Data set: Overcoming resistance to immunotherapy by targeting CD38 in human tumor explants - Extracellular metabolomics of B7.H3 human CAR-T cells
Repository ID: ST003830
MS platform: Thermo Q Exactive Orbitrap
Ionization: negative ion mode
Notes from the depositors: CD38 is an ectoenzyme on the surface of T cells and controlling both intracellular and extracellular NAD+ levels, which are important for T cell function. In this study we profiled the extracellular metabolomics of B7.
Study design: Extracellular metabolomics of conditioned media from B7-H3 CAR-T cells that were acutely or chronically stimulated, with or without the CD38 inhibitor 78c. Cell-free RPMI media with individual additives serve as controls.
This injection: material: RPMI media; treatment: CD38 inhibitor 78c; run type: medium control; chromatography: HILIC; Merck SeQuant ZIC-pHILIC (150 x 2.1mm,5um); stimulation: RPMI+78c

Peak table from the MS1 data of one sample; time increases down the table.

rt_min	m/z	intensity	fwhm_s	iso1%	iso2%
3.53	139.076	3.3e5	12	-	-
3.53	147.030	2.9e5	23	-	-
3.55	210.088	4.6e5	33	-	-
3.57	284.041	5.3e5	21	17	-
3.61	87.045	1.3e6	22	5	-
3.61	200.056	3.5e5	30	-	-
3.63	255.088	1.4e6	21	14	-
3.63	227.067	9.7e5	19	12	-
3.63	203.019	5.4e5	16	-	-
3.63	358.105	3.8e5	35	-	-
3.63	325.020	2.5e5	15	-	-
3.63	125.072	2.4e5	17	-	-
3.65	124.004	5.2e5	5	-	-
3.65	147.066	3.1e5	22	-	-
3.65	212.002	2.5e5	12	-	-
3.65	313.056	2.4e5	30	-	-
3.67	225.051	3.9e5	26	-	-
3.67	126.019	3.8e5	30	-	-
3.69	138.056	9.4e5	26	8	-
3.69	243.050	6.0e5	21	12	-
3.69	111.056	5.7e5	14	-	-
3.69	165.055	3.3e5	17	-	-
3.70	299.040	3.1e5	22	-	-
3.70	190.048	3.1e5	14	-	-
3.72	124.004	1.4e6	5	-	-
3.72	345.126	5.9e5	10	19	-
3.72	149.047	3.7e5	19	-	-
3.74	204.033	1.9e6	22	10	-
3.74	211.072	1.8e6	16	11	-
3.74	178.047	1.8e6	27	20	-
3.74	145.014	1.6e6	31	8	-
3.74	194.045	1.2e6	15	13	-
3.74	177.022	1.2e6	21	-	-
3.74	166.051	9.4e5	17	12	18
3.74	221.030	4.2e5	27	-	-
3.74	251.912	3.1e5	19	-	-
3.74	350.017	3.0e5	14	-	-
3.74	398.090	2.7e5	12	-	-
3.74	158.028	2.4e5	23	-	-
3.76	126.056	5.6e5	23	-	-
3.76	248.997	5.4e5	19	-	-
3.76	122.061	3.6e5	15	-	-
3.76	359.043	3.3e5	10	-	-
3.78	115.003	6.9e5	24	-	-
3.78	203.002	3.5e5	17	-	-
3.78	145.052	2.6e5	9	-	-
3.80	73.029	8.3e5	12	-	-
3.82	125.035	4.7e5	24	-	-
3.84	99.009	2.4e6	12	-	-
3.86	194.049	4.8e5	22	-	-
3.86	247.045	4.7e5	23	-	-
3.86	232.119	4.5e5	34	-	-
3.88	357.101	2.1e6	32	-	-
3.88	228.051	8.9e5	34	11	-
3.88	185.009	7.2e5	19	-	-
3.88	218.067	6.1e5	14	-	-
3.88	204.051	3.1e5	21	-	-
3.90	182.046	8.2e5	34	-	-
3.90	174.077	3.4e5	22	-	-
3.90	474.136	3.0e5	14	-	-
3.94	136.040	4.4e5	34	-	-
3.94	164.035	3.9e5	25	-	-
3.96	180.030	7.0e5	30	-	-
3.96	224.020	6.3e5	14	-	-
3.96	132.056	4.8e5	5	-	-
3.96	248.056	4.3e5	16	-	-
3.96	121.052	4.0e5	8	-	-
3.96	163.062	3.1e5	7	-	-
3.96	277.056	2.4e5	23	-	-
4.01	333.091	1.6e6	35	19	5
4.01	589.161	1.1e6	24	29	-
4.01	241.046	4.3e5	22	-	-
4.01	429.027	3.7e5	35	21	-
4.03	127.003	1.8e6	10	-	-
4.03	169.061	1.8e6	28	9	30
4.03	512.134	1.8e6	23	25	-
4.03	355.074	5.1e5	27	22	-
4.03	258.061	4.8e5	27	-	-
4.03	116.050	2.4e5	15	-	-
4.05	196.025	4.0e5	27	-	-
4.05	188.092	3.9e5	31	-	-
4.05	229.083	3.8e5	18	-	-
4.05	400.112	3.8e5	37	-	-
4.05	93.046	3.6e5	28	-	-
4.05	122.048	3.5e5	28	-	-
4.05	195.113	2.7e5	19	-	-
4.07	106.041	2.0e6	5	-	-
4.07	107.036	1.9e6	5	-	-
4.07	232.924	1.2e6	12	-	-
4.07	132.056	9.6e5	5	-	-
4.07	157.077	8.1e5	33	-	-
4.07	154.947	7.0e5	5	-	-
4.07	148.051	6.9e5	6	-	-
4.07	163.062	5.7e5	9	-	-
4.07	121.052	5.7e5	3	-	-
4.07	133.052	4.4e5	6	-	-
4.07	188.035	3.3e5	15	-	-
4.07	162.067	2.8e5	9	-	-
4.07	194.940	2.3e5	10	-	-
4.09	115.040	2.3e6	24	-	-
4.09	533.112	3.8e5	17	-	-
4.11	170.046	1.6e6	22	10	-
4.11	186.040	5.7e5	24	-	-
4.11	383.091	4.1e5	36	-	-
4.11	455.023	2.4e5	24	-	-
4.13	249.062	2.1e6	15	11	-
4.13	212.002	2.0e6	15	13	-
4.13	133.040	1.0e6	27	-	-
4.13	479.196	7.4e5	44	30	-
4.13	486.136	7.1e5	14	24	-
4.13	222.077	5.5e5	25	-	-
4.13	167.046	5.4e5	36	-	-
4.13	437.013	3.9e5	30	-	-
4.13	108.033	2.9e5	27	-	-
4.13	159.029	2.4e5	14	-	-
4.13	211.061	2.4e5	27	-	-
4.15	132.056	7.4e5	5	-	-
4.15	145.052	6.7e5	5	-	-
4.15	131.036	6.7e5	5	-	-
4.15	136.051	5.2e5	5	-	-
4.17	100.985	1.2e6	248	-	-
4.17	181.995	7.5e5	15	-	-
4.17	247.033	7.2e5	30	-	-
4.17	198.040	4.6e5	31	-	-
4.19	151.051	1.5e6	69	-	-
4.19	131.071	3.7e5	30	-	-
4.21	158.045	5.8e5	23	-	-
4.21	80.012	3.7e5	245	-	-
4.21	155.082	3.5e5	25	-	-
4.21	184.080	3.4e5	31	-	-
4.21	396.959	3.3e5	21	-	-
4.23	257.981	3.1e5	27	-	-
4.24	161.045	7.2e5	27	-	-
4.24	297.084	2.7e5	39	-	-
4.26	154.998	1.5e6	17	-	-
4.26	463.117	1.1e6	36	-	-
4.26	242.012	1.1e6	14	-	-
4.26	122.967	3.3e5	151	-	-
4.26	95.025	3.2e5	47	-	-
4.26	152.046	2.9e5	8	-	-
4.28	257.030	6.2e5	21	-	-
4.28	241.035	5.4e5	21	-	-
4.28	685.203	4.2e5	28	38	-
4.28	153.990	4.1e5	15	-	-
4.28	306.985	3.9e5	25	-	-
4.28	218.563	3.4e5	44	-	-
4.28	124.053	2.5e5	29	-	-
4.30	75.009	1.8e6	21	-	-
4.30	291.089	4.3e5	10	-	-
4.30	365.090	3.7e5	13	-	-
4.32	145.052	2.0e6	5	-	-
4.32	121.052	1.8e6	5	-	-
4.32	163.062	1.6e6	5	-	-
4.32	109.040	1.5e6	47	-	-
4.32	148.051	1.4e6	5	-	-
4.32	133.052	1.4e6	6	-	-
4.32	171.067	1.4e6	5	-	-
4.32	131.036	1.3e6	5	-	-
4.32	134.036	1.2e6	5	-	-
4.32	118.041	1.0e6	5	-	-
4.32	157.052	1.0e6	5	-	-
4.32	175.062	1.0e6	6	-	-
4.32	120.056	8.5e5	5	-	-
4.32	122.036	8.2e5	6	-	-
4.32	159.067	8.2e5	8	-	-
4.32	202.072	7.8e5	7	-	-
4.32	162.067	7.7e5	6	-	-
4.32	189.078	7.7e5	9	-	-
4.32	136.051	7.6e5	7	-	-
4.32	147.067	7.6e5	6	-	-
4.32	150.067	7.4e5	7	-	-
4.32	177.078	6.8e5	7	-	-
4.32	172.062	6.3e5	6	-	-
4.32	225.088	6.2e5	30	-	-
4.32	186.078	6.1e5	6	-	-
4.32	216.089	5.7e5	12	-	-
4.32	119.025	5.5e5	5	-	-
4.32	187.062	5.3e5	6	-	-
4.32	184.061	5.0e5	20	-	-
4.32	105.046	4.8e5	8	-	-
4.32	214.072	4.7e5	7	-	-
4.32	200.094	4.7e5	8	-	-
4.32	198.078	4.4e5	12	-	-
4.32	173.082	4.1e5	8	-	-
4.32	179.057	3.8e5	15	-	-
4.32	164.046	3.7e5	8	-	-
4.32	146.072	3.7e5	9	-	-
4.32	174.067	3.6e5	6	-	-
4.32	173.046	3.5e5	18	-	-
4.32	178.062	3.4e5	8	-	-
4.32	228.088	3.4e5	8	-	-
4.32	166.062	3.2e5	13	-	-
4.32	138.067	3.1e5	8	-	-
4.32	160.061	3.0e5	33	-	-
4.32	629.155	2.9e5	18	-	-
4.32	146.036	2.8e5	10	-	-
4.32	224.056	2.6e5	18	-	-
4.32	241.084	2.6e5	14	-	-
4.32	256.093	2.5e5	18	-	-
4.34	285.025	1.2e6	20	-	-
